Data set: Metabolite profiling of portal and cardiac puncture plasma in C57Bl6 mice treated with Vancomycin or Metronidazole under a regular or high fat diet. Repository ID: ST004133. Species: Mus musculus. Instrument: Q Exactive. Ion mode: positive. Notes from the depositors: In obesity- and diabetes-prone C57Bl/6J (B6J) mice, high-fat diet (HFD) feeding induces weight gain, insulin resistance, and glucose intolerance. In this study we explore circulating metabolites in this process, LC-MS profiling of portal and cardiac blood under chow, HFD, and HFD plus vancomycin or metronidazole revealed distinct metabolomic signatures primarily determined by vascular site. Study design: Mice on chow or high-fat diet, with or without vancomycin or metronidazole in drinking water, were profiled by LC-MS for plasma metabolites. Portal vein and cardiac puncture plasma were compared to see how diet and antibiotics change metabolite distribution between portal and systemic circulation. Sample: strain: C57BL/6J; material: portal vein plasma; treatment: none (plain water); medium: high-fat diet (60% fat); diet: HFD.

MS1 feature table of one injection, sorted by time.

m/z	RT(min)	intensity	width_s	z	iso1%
307.188	1.75	2.7e5	5	-	-
309.204	1.75	2.5e5	6	-	-
292.173	1.75	2.1e5	4	-	-
431.247	1.75	1.9e5	3	-	-
127.111	1.75	1.8e5	3	-	-
634.608	1.75	1.8e5	2	-	-
420.293	1.75	1.4e6	3	1	22
385.256	1.75	1.0e6	3	-	-
207.137	1.75	6.6e5	8	-	-
401.338	1.75	3.3e5	2	-	-
397.181	1.75	3.1e5	2	-	-
448.184	1.75	2.8e5	3	-	-
383.203	1.75	2.7e5	3	-	-
211.108	1.75	2.7e5	3	-	-
265.102	1.75	2.6e5	2	-	-
267.194	1.75	2.5e5	5	-	-
287.220	1.75	2.5e5	3	-	-
387.235	1.75	2.1e5	1	-	-
334.256	1.75	2.0e5	2	-	-
123.116	1.75	2.0e5	4	-	-
325.235	1.75	1.9e5	3	-	-
291.193	1.75	1.8e5	2	-	-
233.152	1.75	1.8e5	2	-	-
461.272	1.75	2.3e6	3	-	-
346.220	1.75	1.9e6	4	1	25
375.199	1.75	1.9e6	3	1	15
406.277	1.75	1.6e6	3	1	28
389.251	1.75	1.0e6	5	-	-
156.137	1.75	6.3e5	3	-	-
157.121	1.75	4.6e5	5	-	-
195.137	1.75	4.2e5	4	-	-
273.215	1.75	3.1e5	3	-	-
174.148	1.75	2.9e5	3	-	-
357.188	1.75	2.8e5	2	-	-
376.230	1.75	1.8e5	4	-	-
483.254	1.76	1.7e6	3	-	-
371.240	1.76	1.6e6	3	1	17
361.183	1.76	1.3e6	3	-	-
375.235	1.76	8.8e5	3	-	-
364.230	1.76	8.3e5	5	1	22
178.085	1.76	7.4e5	2	-	-
193.121	1.76	6.4e5	8	-	-
341.230	1.76	4.4e5	5	-	-
279.111	1.76	4.4e5	3	-	-
217.142	1.76	4.4e5	3	-	-
347.204	1.76	4.2e5	5	-	-
416.225	1.76	3.5e5	2	-	-
344.213	1.76	3.3e5	4	-	-
508.205	1.76	3.0e5	5	-	-
311.219	1.76	2.9e5	4	-	-
83.060	1.76	2.9e5	4	-	-
631.234	1.76	2.9e5	4	-	-
604.599	1.76	2.5e5	2	-	-
339.214	1.76	2.3e5	3	-	-
288.215	1.76	2.2e5	5	-	-
129.127	1.76	2.0e5	3	-	-
275.148	1.76	2.0e5	2	-	-
455.261	1.76	2.0e5	4	-	-
330.150	1.76	1.8e5	3	-	-
235.168	1.76	1.8e5	2	-	-
447.256	1.76	2.2e6	3	1	25
378.209	1.76	1.7e6	3	1	23
417.282	1.76	1.6e6	6	-	-
332.204	1.76	1.5e6	4	1	22
246.168	1.76	8.4e5	5	-	-
392.261	1.76	8.3e5	3	1	30
371.276	1.76	7.3e5	3	1	31
139.111	1.76	5.9e5	4	-	-
203.127	1.76	5.2e5	4	-	-
253.178	1.76	4.5e5	5	-	-
594.578	1.76	2.9e5	2	-	-
255.194	1.76	2.8e5	6	-	-
132.044	1.76	2.8e5	1	-	-
169.121	1.76	2.2e5	3	-	-
454.170	1.76	2.1e5	4	-	-
296.184	1.76	2.0e5	4	-	-
469.238	1.77	1.5e6	4	1	27
357.261	1.77	9.5e5	3	1	25
357.224	1.77	8.9e5	4	-	-
273.204	1.77	7.8e5	3	-	-
228.158	1.77	7.6e5	4	-	-
358.219	1.77	7.4e5	5	-	-
293.172	1.77	3.6e5	5	-	-
152.106	1.77	3.2e5	5	-	-
402.208	1.77	3.1e5	1	-	-
279.193	1.77	2.8e5	6	-	-
124.111	1.77	2.8e5	3	-	-
265.178	1.77	2.5e5	6	-	-
170.117	1.77	2.0e5	5	-	-
315.178	1.77	1.2e6	6	1	15
329.147	1.77	8.7e5	5	-	-
301.162	1.77	7.4e5	4	-	-
295.188	1.77	5.9e5	3	-	-
325.197	1.77	5.7e5	3	-	-
306.225	1.77	5.2e5	4	-	-
242.174	1.77	4.8e5	3	-	-
251.162	1.77	4.7e5	5	-	-
333.188	1.77	3.9e5	3	-	-
262.036	1.77	2.9e5	2	-	-
290.158	1.77	2.7e5	5	-	-
